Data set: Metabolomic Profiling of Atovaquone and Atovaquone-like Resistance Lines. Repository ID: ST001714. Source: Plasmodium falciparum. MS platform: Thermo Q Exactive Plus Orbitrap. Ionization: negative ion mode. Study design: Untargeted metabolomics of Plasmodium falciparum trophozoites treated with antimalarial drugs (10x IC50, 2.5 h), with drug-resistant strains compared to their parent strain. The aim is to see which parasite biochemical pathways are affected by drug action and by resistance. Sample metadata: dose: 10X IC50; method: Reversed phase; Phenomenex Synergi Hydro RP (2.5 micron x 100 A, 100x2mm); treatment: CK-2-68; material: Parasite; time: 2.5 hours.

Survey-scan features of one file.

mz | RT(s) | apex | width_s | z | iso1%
377.885 | 900 | 9.7e4 | 10 | - | -
163.061 | 901 | 4.7e5 | 5 | - | -
184.986 | 901 | 3.2e5 | 9 | - | -
547.733 | 901 | 2.6e5 | 8 | 1 | 24
982.085 | 901 | 1.9e5 | 6 | 1 | 27
571.079 | 901 | 1.7e5 | 9 | 1 | 27
564.097 | 901 | 1.4e5 | 9 | - | -
869.961 | 901 | 9.5e4 | 3 | - | -
796.871 | 902 | 5.8e5 | 6 | 1 | 12
596.280 | 902 | 3.2e5 | 9 | - | -
283.926 | 902 | 2.2e5 | 7 | - | -
175.061 | 902 | 4.7e5 | 2 | - | -
336.112 | 902 | 4.3e5 | 13 | 1 | 8
148.964 | 902 | 1.2e5 | 9 | - | -
186.085 | 902 | 1.1e5 | 5 | - | -
926.023 | 902 | 9.5e4 | 5 | - | -
563.094 | 903 | 5.7e5 | 8 | - | -
264.908 | 903 | 5.0e5 | 9 | - | -
603.262 | 903 | 3.7e5 | 10 | - | -
264.998 | 903 | 2.0e5 | 7 | - | -
181.014 | 903 | 1.8e5 | 6 | - | -
548.235 | 903 | 1.7e5 | 6 | - | -
483.223 | 903 | 1.5e5 | 7 | 1 | 39
349.890 | 903 | 1.4e5 | 10 | - | -
616.005 | 903 | 1.2e5 | 8 | - | -
553.897 | 903 | 1.1e5 | 7 | - | -
583.823 | 903 | 1.1e5 | 7 | - | -
660.063 | 903 | 9.4e4 | 6 | - | -
387.130 | 903 | 6.2e5 | 12 | 1 | 21
213.964 | 903 | 2.4e5 | 5 | - | -
191.020 | 903 | 1.8e5 | 31 | - | -
202.072 | 903 | 1.5e5 | 12 | - | -
579.185 | 903 | 1.0e5 | 7 | 2 | 72
115.921 | 904 | 6.1e5 | 20 | - | -
163.061 | 904 | 5.9e5 | 6 | 1 | 8
361.133 | 904 | 2.3e5 | 13 | - | -
602.266 | 904 | 9.3e4 | 10 | - | -
175.061 | 904 | 4.6e5 | 4 | - | -
169.087 | 904 | 2.1e5 | 9 | - | -
179.472 | 904 | 2.0e5 | 10 | - | -
364.877 | 904 | 2.0e5 | 12 | - | -
429.086 | 904 | 1.0e5 | 12 | - | -
655.297 | 904 | 9.3e4 | 7 | - | -
325.126 | 905 | 1.3e5 | 12 | - | -
638.031 | 905 | 1.3e5 | 6 | - | -
604.265 | 905 | 1.3e5 | 10 | - | -
213.077 | 905 | 1.2e5 | 10 | - | -
654.904 | 906 | 1.8e5 | 5 | - | -
397.060 | 906 | 1.3e5 | 9 | - | -
748.921 | 906 | 6.6e5 | 5 | 1 | 12
129.092 | 906 | 3.4e5 | 9 | - | -
344.136 | 906 | 3.1e5 | 12 | 1 | 15
363.143 | 906 | 3.1e5 | 11 | 1 | 19
299.138 | 906 | 3.1e5 | 10 | - | -
153.103 | 906 | 2.3e5 | 10 | - | -
288.975 | 906 | 1.2e5 | 5 | - | -
787.943 | 907 | 2.0e5 | 5 | 1 | 19
409.559 | 907 | 1.9e5 | 4 | - | -
286.166 | 907 | 1.9e5 | 27 | - | -
164.035 | 907 | 1.6e5 | 7 | - | -
390.048 | 907 | 1.5e5 | 5 | - | -
462.177 | 907 | 9.8e4 | 6 | - | -
371.538 | 907 | 3.7e5 | 7 | 2 | 27
504.943 | 908 | 1.8e5 | 6 | - | -
793.930 | 908 | 1.3e5 | 5 | - | -
402.995 | 909 | 6.7e5 | 6 | 1 | 11
442.017 | 909 | 4.7e5 | 8 | 1 | 14
469.208 | 909 | 3.2e5 | 5 | 1 | 27
157.051 | 909 | 2.6e5 | 17 | - | -
784.150 | 909 | 2.2e5 | 6 | 1 | 27
199.061 | 909 | 1.5e5 | 7 | - | -
543.965 | 909 | 1.3e5 | 5 | - | -
550.632 | 909 | 1.2e5 | 4 | 2 | 43
279.148 | 909 | 1.1e5 | 13 | - | -
442.093 | 909 | 1.0e5 | 5 | - | -
826.113 | 909 | 1.0e5 | 5 | - | -
303.192 | 909 | 3.4e5 | 11 | 1 | 18
989.957 | 909 | 2.8e5 | 5 | 1 | 24
240.977 | 909 | 1.8e5 | 7 | - | -
508.976 | 909 | 1.7e5 | 8 | - | -
418.955 | 909 | 1.7e5 | 6 | - | -
199.969 | 909 | 1.6e5 | 6 | - | -
260.488 | 909 | 9.5e4 | 7 | - | -
401.562 | 910 | 3.3e5 | 6 | 2 | 35
892.467 | 910 | 1.3e5 | 6 | - | -
603.956 | 911 | 4.1e5 | 13 | 1 | 16
200.093 | 911 | 1.8e5 | 10 | - | -
272.161 | 911 | 1.6e5 | 6 | - | -
324.919 | 911 | 1.1e5 | 19 | - | -
158.923 | 911 | 3.9e5 | 2 | - | -
238.892 | 911 | 3.2e5 | 6 | - | -
238.072 | 911 | 2.4e5 | 7 | - | -
778.460 | 912 | 1.5e5 | 7 | - | -
214.109 | 912 | 1.5e5 | 13 | - | -
252.992 | 912 | 1.3e5 | 5 | - | -
505.870 | 913 | 1.6e5 | 8 | 1 | 13
239.059 | 913 | 9.6e4 | 8 | - | -
525.462 | 913 | 9.5e4 | 10 | - | -
524.961 | 913 | 4.2e5 | 10 | - | -
158.923 | 913 | 4.1e5 | 7 | - | -
